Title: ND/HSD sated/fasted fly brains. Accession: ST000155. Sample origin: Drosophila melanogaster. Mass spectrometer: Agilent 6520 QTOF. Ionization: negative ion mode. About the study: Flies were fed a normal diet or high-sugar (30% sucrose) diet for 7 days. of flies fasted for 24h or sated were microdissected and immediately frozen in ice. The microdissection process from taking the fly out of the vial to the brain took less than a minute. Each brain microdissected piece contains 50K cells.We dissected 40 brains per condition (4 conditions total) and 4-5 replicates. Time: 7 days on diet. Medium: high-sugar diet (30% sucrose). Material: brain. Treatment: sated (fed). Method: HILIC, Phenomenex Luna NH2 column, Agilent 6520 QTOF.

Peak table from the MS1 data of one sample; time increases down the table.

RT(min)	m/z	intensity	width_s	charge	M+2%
14.53	156.985	9.3e2	26	-	-
14.58	983.003	2.1e3	10	-	-
14.59	214.926	9.5e2	19	-	-
14.59	247.044	9.4e2	26	-	-
14.59	220.888	9.3e2	68	-	-
14.63	283.266	9.0e2	19	-	-
14.64	310.895	1.2e3	24	-	-
14.64	176.930	1.1e3	8	-	-
14.64	235.180	6.8e2	64	-	-
14.66	294.894	7.5e2	27	-	-
14.69	288.907	7.7e2	26	-	-
14.73	174.106	7.8e2	34	-	-
14.74	220.886	8.1e2	5	-	-
14.76	192.953	8.7e2	42	-	-
14.78	254.903	9.1e2	14	-	-
14.86	270.930	9.8e2	15	-	-
14.88	233.044	7.1e2	17	-	-
14.94	171.137	1.0e3	15	-	-
14.94	247.041	8.5e2	6	-	-
14.96	154.061	9.4e2	55	-	-
14.99	208.932	1.1e3	31	-	-
15.11	310.900	1.4e3	12	-	-
15.11	234.922	1.4e3	36	-	-
15.11	176.928	1.1e3	72	-	-
15.13	174.956	2.3e3	9	-	-
15.14	143.106	1.1e3	21	-	-
15.14	217.003	8.4e2	83	-	-
15.18	270.881	1.2e3	27	-	-
15.19	333.059	6.8e2	11	-	-
15.23	214.920	1.1e3	10	-	-
15.23	176.046	8.8e2	9	-	-
15.23	337.075	7.2e2	6	-	-
15.24	208.934	1.1e3	30	-	-
15.26	292.892	2.4e3	44	-	-
15.26	254.900	9.4e2	34	-	-
15.33	156.988	1.0e3	72	-	-
15.33	247.044	9.5e2	45	-	-
15.34	254.957	1.2e3	9	-	-
15.34	134.972	1.2e3	42	-	-
15.34	152.937	7.4e2	20	-	-
